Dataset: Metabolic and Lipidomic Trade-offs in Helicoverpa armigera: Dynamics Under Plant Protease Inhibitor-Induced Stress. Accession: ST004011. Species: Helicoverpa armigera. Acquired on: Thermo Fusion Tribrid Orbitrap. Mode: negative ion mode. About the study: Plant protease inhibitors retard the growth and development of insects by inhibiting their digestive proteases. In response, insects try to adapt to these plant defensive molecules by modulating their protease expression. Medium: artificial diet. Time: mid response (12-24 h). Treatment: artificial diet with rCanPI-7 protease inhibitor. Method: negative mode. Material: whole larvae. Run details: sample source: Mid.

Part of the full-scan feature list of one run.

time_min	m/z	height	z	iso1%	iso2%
4.34	596.3347	1.0e4	-	-	-
4.36	498.1927	5.5e4	1	28	-
4.36	462.2993	5.5e4	1	27	-
4.36	453.1958	2.9e4	-	-	-
4.36	488.1637	2.1e4	-	-	-
4.36	541.2050	1.9e4	1	31	75
4.36	595.3198	1.2e4	-	-	-
4.36	469.1902	1.0e4	-	-	-
4.42	508.8766	2.1e4	-	-	-
4.42	440.8892	2.0e4	-	-	-
4.42	712.8392	1.8e4	-	-	-
4.42	435.8941	1.0e4	-	-	-
4.42	383.3169	9.9e3	-	-	-
4.42	592.8371	9.4e3	-	-	-
4.45	471.3482	5.3e4	1	32	-
4.45	464.3148	2.5e4	-	-	-
4.45	780.8267	1.0e4	-	-	-
4.47	301.2174	2.9e4	1	20	-
4.47	576.8643	2.2e4	-	-	-
4.47	644.8519	2.0e4	-	-	-
4.47	283.2279	1.1e4	-	-	-
4.50	410.2735	3.1e4	1	24	-
4.50	666.8422	2.3e4	-	-	-
4.50	226.9659	9.2e3	-	-	-
4.53	640.8400	2.4e4	-	-	-
4.53	776.8153	1.5e4	-	-	-
4.53	367.9066	1.5e4	-	-	-
4.53	382.2964	1.3e4	-	-	-
4.53	574.8491	1.0e4	-	-	-
4.53	725.4277	8.9e3	-	-	-
4.55	854.8309	1.6e4	-	-	-
4.55	489.3073	1.2e4	1	33	-
4.55	621.4010	1.0e4	-	-	-
4.60	360.7148	2.6e4	-	-	-
4.60	390.3016	1.9e4	1	31	-
4.60	444.3122	1.7e4	-	-	-
4.60	304.9141	1.2e4	-	-	-
4.63	462.8792	2.9e4	-	-	-
4.63	773.4487	2.4e4	1	57	-
4.64	530.8669	2.9e4	-	-	-
4.64	533.3268	1.9e4	1	39	-
4.64	631.4947	1.3e4	-	-	-
4.64	523.2980	1.2e4	-	-	-
4.64	364.8778	1.1e4	-	-	-
4.64	345.2048	1.0e4	-	-	-
4.64	727.4434	1.0e4	-	-	-
4.67	368.8897	2.9e4	-	-	-
4.67	654.3601	1.4e4	-	-	-
4.67	393.1377	1.4e4	-	-	-
4.67	370.8868	1.0e4	-	-	-
4.69	422.1404	7.7e4	1	23	-
4.69	447.3074	2.4e4	-	-	-
4.69	430.9285	2.0e4	-	-	-
4.69	403.1457	1.1e4	-	-	-
4.69	717.5070	1.1e4	-	-	-
4.69	609.4014	1.0e4	-	-	-
4.69	384.8844	9.7e3	-	-	-
4.69	616.8458	8.9e3	-	-	-
4.72	338.2702	8.6e4	1	19	-
4.75	406.1454	3.7e4	-	-	-
4.75	378.1510	2.6e4	-	-	-
4.75	334.2519	2.2e4	-	-	-
4.75	344.2806	1.4e4	-	-	-
4.75	406.2577	9.2e3	-	-	-
4.75	757.3043	9.0e3	-	-	-
4.78	611.2997	8.8e4	1	40	32
4.78	689.3161	3.8e4	1	46	-
4.78	735.3063	1.9e4	-	-	-
4.78	488.3151	9.1e3	-	-	-
4.78	450.8585	9.0e3	-	-	-
4.81	638.3189	3.0e4	1	38	-
4.81	858.5515	2.3e4	1	59	-
4.81	558.3340	1.4e4	-	-	-
4.81	874.5462	1.4e4	-	-	-
4.81	340.2858	1.2e4	-	-	-
4.81	762.2963	1.1e4	-	-	-
4.81	508.3409	9.5e3	-	-	-
4.84	854.5198	1.9e4	1	44	-
4.84	834.2958	8.9e3	-	-	-
4.87	704.3373	7.4e4	1	36	-
4.87	772.3251	4.7e4	-	-	-
4.87	840.3128	3.0e4	-	-	-
4.87	908.3003	2.8e4	1	30	-
4.87	326.2702	1.9e4	-	-	-
4.87	694.3089	1.3e4	-	-	-
4.87	759.3866	1.3e4	-	-	-
4.87	830.2838	1.2e4	-	-	-
4.87	837.4027	1.2e4	-	-	-
4.87	679.1532	1.1e4	-	-	-
4.87	1044.2747	9.7e3	-	-	-
4.87	902.2824	9.4e3	-	-	-
4.90	704.4367	4.9e4	1	20	-
4.90	475.1904	2.3e4	-	-	-
4.90	745.4539	1.6e4	-	-	-
4.90	626.3212	1.2e4	-	-	-
4.90	437.2582	1.1e4	-	-	-
4.90	724.4132	1.1e4	-	-	-
4.93	471.2426	3.7e4	1	32	-
4.93	407.2029	3.1e4	1	25	-
4.93	611.1658	1.5e4	-	-	-
